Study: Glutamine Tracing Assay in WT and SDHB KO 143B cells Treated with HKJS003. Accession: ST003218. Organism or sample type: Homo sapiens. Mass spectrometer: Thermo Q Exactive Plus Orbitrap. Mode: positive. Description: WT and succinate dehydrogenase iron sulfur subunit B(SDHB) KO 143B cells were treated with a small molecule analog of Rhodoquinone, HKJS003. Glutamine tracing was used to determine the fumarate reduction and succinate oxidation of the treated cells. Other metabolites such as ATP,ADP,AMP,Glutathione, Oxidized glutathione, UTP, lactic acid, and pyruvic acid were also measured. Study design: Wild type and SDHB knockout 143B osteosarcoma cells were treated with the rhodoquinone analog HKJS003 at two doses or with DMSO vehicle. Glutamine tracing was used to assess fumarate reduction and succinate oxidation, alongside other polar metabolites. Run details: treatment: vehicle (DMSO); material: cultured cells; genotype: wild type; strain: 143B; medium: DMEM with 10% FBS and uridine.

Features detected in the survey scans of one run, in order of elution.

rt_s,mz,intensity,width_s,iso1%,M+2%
578,338.076,1.4e5,14,-,-
578,239.070,8.4e4,13,-,-
578,476.944,6.5e4,11,-,-
578,122.085,4.3e4,16,-,-
580,109.029,2.4e5,13,-,-
580,416.861,1.6e5,16,-,-
580,461.918,1.6e5,14,-,-
580,160.043,1.2e5,11,-,-
580,120.966,6.1e4,17,-,-
580,400.949,5.8e4,13,-,-
580,310.087,5.6e4,6,-,-
580,200.128,4.1e4,22,-,-
580,149.060,3.8e4,10,-,-
581,267.065,3.9e5,13,-,-
581,376.971,3.6e5,16,-,-
581,290.146,2.0e5,10,-,-
581,279.992,1.5e5,14,-,-
581,474.949,1.4e5,13,-,-
581,414.884,1.3e5,20,-,-
581,438.843,1.2e5,16,-,-
581,167.118,5.8e4,34,-,-
581,638.928,5.3e4,6,-,-
582,224.072,3.3e5,14,-,-
582,322.016,3.2e5,19,-,-
582,280.990,2.7e5,19,-,-
582,378.967,1.4e5,19,-,-
582,377.969,1.2e5,14,-,-
582,398.953,8.7e4,20,-,-
582,501.063,6.3e4,7,-,-
582,391.284,6.0e4,10,-,-
582,205.004,5.0e4,32,-,-
582,148.076,3.7e4,10,-,-
584,262.140,2.1e5,14,-,-
584,131.118,2.1e5,23,-,-
584,357.934,1.5e5,23,-,-
584,358.876,1.3e5,20,-,-
584,304.162,9.4e4,10,-,-
584,237.185,5.8e4,42,-,-
584,261.031,5.6e4,10,-,-
584,165.102,5.6e4,81,-,-
584,258.207,5.5e4,20,-,-
584,127.123,5.4e4,24,-,-
584,70.049,5.0e4,17,-,-
584,324.014,4.8e4,10,-,-
584,139.988,4.4e4,6,-,-
584,272.186,4.2e4,11,-,-
585,306.095,2.0e5,20,-,-
585,141.114,1.2e5,65,-,-
585,106.053,8.2e4,151,-,-
585,235.005,6.2e4,20,-,-
587,243.027,2.8e5,16,-,-
587,130.154,1.3e5,19,-,-
587,297.120,1.2e5,9,-,-
587,313.123,1.1e5,10,-,-
587,298.117,8.9e4,9,-,-
587,94.046,7.1e4,45,-,-
587,225.016,6.3e4,9,-,-
588,315.130,4.1e5,11,-,-
588,316.127,3.9e5,11,-,-
588,381.952,7.8e4,23,-,-
588,219.005,6.1e4,9,-,-
588,199.170,5.7e4,19,-,-
588,95.050,5.7e4,40,-,-
588,121.088,4.6e4,14,-,-
588,436.866,4.4e4,10,-,-
588,148.087,4.3e4,33,-,-
590,311.110,1.4e5,11,-,-
590,310.113,1.4e5,13,-,-
590,261.037,1.4e5,14,-,-
590,205.082,9.1e4,16,-,-
590,314.120,7.3e4,11,-,-
590,215.158,5.5e4,26,-,-
590,158.081,4.7e4,24,-,-
590,141.066,4.7e4,39,-,-
591,273.037,9.0e4,12,-,-
591,237.955,8.5e4,76,-,-
591,138.066,6.3e4,81,-,-
591,182.118,4.6e4,6,-,-
591,111.081,4.5e4,11,-,-
593,276.155,1.7e5,12,-,-
593,210.099,3.9e4,10,-,-
594,119.086,8.8e4,43,-,-
594,208.133,5.9e4,56,-,-
594,152.100,4.9e4,9,-,-
594,116.053,4.7e4,12,-,-
594,149.082,4.6e4,12,-,-
594,180.150,4.3e4,22,-,-
594,109.065,3.7e4,10,-,-
595,627.950,1.7e5,14,30,-
595,258.663,7.1e4,12,-,-
595,179.049,5.8e4,32,-,-
597,570.999,4.2e5,13,39,21
597,529.970,4.1e5,14,37,26
597,553.061,2.2e5,16,-,-
597,510.994,2.0e5,14,-,-
597,511.992,1.2e5,10,-,-
597,260.197,1.1e5,12,-,-
597,529.988,1.1e5,24,-,-
597,225.185,6.4e4,53,-,-
597,173.137,4.0e4,17,-,-
